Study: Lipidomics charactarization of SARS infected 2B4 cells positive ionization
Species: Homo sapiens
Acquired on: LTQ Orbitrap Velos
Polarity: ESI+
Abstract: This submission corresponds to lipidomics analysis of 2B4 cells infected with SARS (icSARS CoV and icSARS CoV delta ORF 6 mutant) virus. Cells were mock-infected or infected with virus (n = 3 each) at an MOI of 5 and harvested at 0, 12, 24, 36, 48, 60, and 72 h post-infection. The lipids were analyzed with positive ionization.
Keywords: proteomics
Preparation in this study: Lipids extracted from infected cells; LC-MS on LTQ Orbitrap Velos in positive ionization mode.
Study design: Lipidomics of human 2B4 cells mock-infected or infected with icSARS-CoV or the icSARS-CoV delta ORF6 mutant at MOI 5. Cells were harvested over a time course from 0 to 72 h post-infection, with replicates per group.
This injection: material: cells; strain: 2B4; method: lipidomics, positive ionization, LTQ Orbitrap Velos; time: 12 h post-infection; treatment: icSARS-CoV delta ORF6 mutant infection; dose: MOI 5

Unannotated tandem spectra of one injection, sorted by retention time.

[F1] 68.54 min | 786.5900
strong (>30%): 184.0109
weak (<5%): 392.2646 504.1915 522.3548 601.5490 645.6766 768.8267

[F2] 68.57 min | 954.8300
strong (>30%): 937.8375
medium (5-30%): 605.5718 606.5904 607.5985 652.5651 653.5791 654.5854 655.5809 680.5984 681.5935

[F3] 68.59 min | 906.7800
strong (>30%): 574.5486 605.5694 606.5822 607.5634 625.5906 649.5671 650.5530 889.8519
medium (5-30%): 604.5876 623.5582

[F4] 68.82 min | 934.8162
strong (>30%): 934.8301
medium (5-30%): 589.5767 649.5608 650.5866 651.5343 652.5380 674.6341 917.8406
weak (<5%): 626.5585 675.5547

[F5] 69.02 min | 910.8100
strong (>30%): 579.5255 580.6293 626.5588 650.5811 654.5877 892.7693
medium (5-30%): 283.0273 313.1740 625.5479 628.6425

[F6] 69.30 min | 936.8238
strong (>30%): 919.8182
medium (5-30%): 589.6485 591.6519 606.5817 651.5366 652.5375 653.6193 654.6172 676.5505 918.9598

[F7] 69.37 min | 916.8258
strong (>30%): 603.5413 617.5609 899.8434 916.8206
medium (5-30%): 589.5480 631.5728
weak (<5%): 604.1849 634.5196 645.6219 881.8000

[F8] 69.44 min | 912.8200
strong (>30%): 627.5322 628.5767 652.5638 894.8179 895.8229
medium (5-30%): 282.9991 630.5533 631.5624 655.6658 656.5992

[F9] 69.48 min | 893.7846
strong (>30%): 563.5860 611.5729
medium (5-30%): 313.2313 592.5730 593.5704 594.5760 637.6023 651.5560 653.5970 875.8589

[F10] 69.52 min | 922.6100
strong (>30%): 530.5875 548.6169 577.6171 640.6423 905.7744
medium (5-30%): 529.5981 547.7192 625.5312 626.7089 639.6454

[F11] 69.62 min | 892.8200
strong (>30%): 578.5650 579.5757 591.5722 592.5754 593.5728 605.5888 619.5929 875.8525
medium (5-30%): 604.5837 618.5873

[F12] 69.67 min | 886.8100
strong (>30%): 869.8442
medium (5-30%): 537.5651 538.5641 539.5547 612.5641 613.5768 627.6218 868.9047
weak (<5%): 602.6563 626.5497

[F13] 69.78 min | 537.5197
strong (>30%): 281.2212 520.0703 521.1736 537.5170
medium (5-30%): 155.1336 225.2249 263.2831 282.1246 297.2344 504.1106

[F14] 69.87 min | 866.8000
strong (>30%): 564.5613 565.5536 566.5490 567.5576 578.5483 579.5544 592.5851 593.5701
medium (5-30%): 591.5859 849.8260

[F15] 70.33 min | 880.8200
strong (>30%): 578.5726 579.5629 580.5558 581.5705 606.5964 607.5817
medium (5-30%): 552.5458 577.5772 605.6055 863.8080

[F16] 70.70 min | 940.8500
strong (>30%): 923.8329
medium (5-30%): 591.6151 613.6472 628.6192 641.6429 655.6158 656.6466 657.6592 659.6777 922.9730

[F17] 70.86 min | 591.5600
strong (>30%): 309.2701 591.5663
medium (5-30%): 253.2717 265.2191 291.2823 307.3735 308.2617 323.3322 335.3270 574.4088

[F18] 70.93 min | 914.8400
strong (>30%): 630.5599 654.5668 896.8779 897.9513 914.8510
medium (5-30%): 565.7045 607.6597 608.6435 629.4626 659.6401

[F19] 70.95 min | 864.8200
strong (>30%): 563.5164 565.5516 577.5186 579.6157 591.5579 847.8323
medium (5-30%): 551.6041 564.5831 578.6357 590.6760

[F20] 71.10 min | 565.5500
strong (>30%): 281.2280 309.2861 565.5566
medium (5-30%): 155.1317 169.1035 183.2119 225.1398 239.2370 253.2369 308.2914

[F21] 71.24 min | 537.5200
strong (>30%): 225.1831 281.2029 297.3093 520.0768
medium (5-30%): 141.1687 155.1792 169.1363 263.2655 504.1935 521.1857

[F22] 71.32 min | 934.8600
strong (>30%): 578.5750 579.5806 606.6013 607.6152 632.6215 633.6202 634.6353 635.6451 661.6689 917.8754

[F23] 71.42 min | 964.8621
strong (>30%): 619.7186 681.6585 682.6180 947.9310
medium (5-30%): 598.5889 600.5706 626.5917 680.7426 707.7081 708.6981

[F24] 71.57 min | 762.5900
strong (>30%): 184.0126
medium (5-30%): 185.0055 186.0114 577.5119
weak (<5%): 378.3338 385.3993 621.5820 744.7581 745.6946

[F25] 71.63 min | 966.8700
strong (>30%): 621.6719 949.9692
medium (5-30%): 619.8025 620.5624 636.7117 682.6395 683.6928 710.8189 830.9591 948.8265

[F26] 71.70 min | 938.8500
strong (>30%): 938.8582
medium (5-30%): 593.5746 626.5657 628.6624 654.5760 655.6396 656.5846 921.8284
weak (<5%): 653.5339 682.6435

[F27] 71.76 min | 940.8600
strong (>30%): 595.7156 923.3629 924.0523
medium (5-30%): 591.6994 593.7467 594.7008 629.7331 630.5606 636.6124 658.0924

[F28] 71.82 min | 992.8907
strong (>30%): 975.9620
medium (5-30%): 254.2400 645.8011 661.7033 693.7043 705.6993 711.6584 733.6235 907.5784 974.7770

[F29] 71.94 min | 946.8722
strong (>30%): 577.5353 591.5713 605.5986 645.5965 647.6390 673.6523 929.8724 946.8793
medium (5-30%): 563.5369 633.6260

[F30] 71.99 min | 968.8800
strong (>30%): 950.8615 951.9583
medium (5-30%): 600.5303 620.6923 621.7472 640.1247 641.5141 683.7237 684.8088 910.6542

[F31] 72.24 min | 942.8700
strong (>30%): 925.9445 942.8812
medium (5-30%): 594.6772 595.6743 615.7099 631.7593 636.6871 659.6417 806.9264 924.7776

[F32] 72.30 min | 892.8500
strong (>30%): 591.6152 592.6127 593.5673 605.6408 619.5775 761.5774 875.8751
medium (5-30%): 577.6050 579.6603 607.5916

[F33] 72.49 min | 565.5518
strong (>30%): 169.0673 183.2289 253.2007 281.2995 291.3166 297.2768 309.2757
medium (5-30%): 141.0411 155.1167 239.2575

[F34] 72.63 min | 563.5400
strong (>30%): 289.2984 307.2759
medium (5-30%): 123.0599 135.0712 149.1774 163.1300 225.2217 281.3119 297.3313 545.5285

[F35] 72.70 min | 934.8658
strong (>30%): 551.5483 661.6450
medium (5-30%): 549.4934 577.5144 579.6131 605.5889 633.6025 635.6283 689.6781 917.8734

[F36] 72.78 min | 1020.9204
strong (>30%): 673.7574 1003.9783
medium (5-30%): 651.6046 663.6165 721.7596 1020.9129
weak (<5%): 652.5875 675.7219 935.5442 1004.8932

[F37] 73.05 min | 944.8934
strong (>30%): 944.8839
medium (5-30%): 511.6000 603.5547 645.7286 662.6144 688.7429 808.7982 886.7127 927.3086 928.0206

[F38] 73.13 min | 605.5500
strong (>30%): 265.2198 267.2401
medium (5-30%): 135.0484 165.1270 247.2174 266.2335 293.2565 321.2957 341.4068 531.5898

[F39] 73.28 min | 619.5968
strong (>30%): 345.3424 363.3511 391.3731
medium (5-30%): 149.1547 219.1903 247.2631 261.2244 281.2711 289.3148 373.3988

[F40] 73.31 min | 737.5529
strong (>30%): 184.1034 263.2515 475.2675 663.5598 719.7708
medium (5-30%): 451.4802 601.6511 613.7067 678.8876 719.0861

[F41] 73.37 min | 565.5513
strong (>30%): 169.1275 253.2034 291.2448 297.2335 309.2590
medium (5-30%): 127.1251 141.0574 155.1108 183.1418 281.3271

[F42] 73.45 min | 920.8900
strong (>30%): 591.8696 619.6429 621.7720 647.6765 661.5135 784.6081 789.7952 903.2036 903.8741
medium (5-30%): 550.9175

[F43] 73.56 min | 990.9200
strong (>30%): 578.5505 605.5814 606.5790 607.5806 688.6780 689.6817 690.6871 691.6868 717.6982 973.9404

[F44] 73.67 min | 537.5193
strong (>30%): 281.2087 504.1563 520.1638 521.2236
medium (5-30%): 155.0921 225.2243 263.2029 282.0833 297.2639 519.2447

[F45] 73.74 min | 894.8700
strong (>30%): 565.5725 593.5939 607.6146 621.6494
medium (5-30%): 549.5987 551.5630 579.5623 620.6342 635.6846 877.9187

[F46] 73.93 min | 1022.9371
strong (>30%): 675.7105 1005.9633
medium (5-30%): 639.7202 664.6514 665.6924 676.8269 677.6937 738.6279 749.8301
weak (<5%): 937.7402

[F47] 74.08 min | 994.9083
strong (>30%): 649.6840 994.9155
medium (5-30%): 626.5939 709.6512 710.7415 711.7206 712.7576 721.7025 978.0093
weak (<5%): 738.7291

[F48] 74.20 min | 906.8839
strong (>30%): 605.5828 607.6204
medium (5-30%): 577.5753 579.6497 604.5798 606.6866 625.6639 633.6100 647.5974 889.9386

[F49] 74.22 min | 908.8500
strong (>30%): 551.5261 635.6125
medium (5-30%): 282.9973 579.6066 607.5784 649.5326
weak (<5%): 606.6107 627.5765 648.4660 663.7304

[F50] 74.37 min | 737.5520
strong (>30%): 184.0562 263.2454 425.4394 663.5214 719.6361
medium (5-30%): 295.2816 475.3881 601.5822 613.6918 677.5527

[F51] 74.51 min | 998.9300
strong (>30%): 913.9064 981.1075 982.0888
medium (5-30%): 630.4813 651.7887 670.0659 713.7244 743.7953 911.5903 966.0483

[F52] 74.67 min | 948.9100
strong (>30%): 603.7193 649.7625 664.8124 675.8577 931.3344 931.9507
medium (5-30%): 619.6406 648.6726 661.6552 689.5992

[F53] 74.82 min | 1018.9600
strong (>30%): 604.5906 605.5547 717.7411 718.7360 719.7420
medium (5-30%): 606.5603 633.6074 690.7314 691.7109 1001.9839

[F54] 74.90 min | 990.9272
strong (>30%): 577.5518 605.5684 689.6777 691.7055 717.6990
medium (5-30%): 663.6679 973.9324
weak (<5%): 579.5897 661.6093 745.8141

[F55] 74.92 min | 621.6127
strong (>30%): 141.1556 155.1662 183.2260 197.1737 211.1866 239.2619 253.2414 309.3673 347.3169 365.4475

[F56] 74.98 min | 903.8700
strong (>30%): 604.6546 647.7529
medium (5-30%): 551.4973 602.7678 603.5894 619.6965 621.6719 886.9284
weak (<5%): 565.6998 579.5273

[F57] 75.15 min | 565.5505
strong (>30%): 169.1136 281.3069 291.3197 297.3576 309.2522 548.4862
medium (5-30%): 155.1773 183.2196 197.1907 547.4611

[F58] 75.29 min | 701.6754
strong (>30%): 373.3917 391.4693 401.4743 419.4198
medium (5-30%): 184.1454 307.2795 363.4486 364.3269 683.6806 684.5206

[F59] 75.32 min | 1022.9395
strong (>30%): 677.7567 1006.0218
medium (5-30%): 625.6609 626.5691 637.6684 690.7988 721.7648 737.8098 738.8170 751.6236

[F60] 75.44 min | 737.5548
strong (>30%): 263.2798 720.5903
medium (5-30%): 385.2747 536.6981 591.6375 635.2891 663.5533 664.6900 693.6457 719.5682
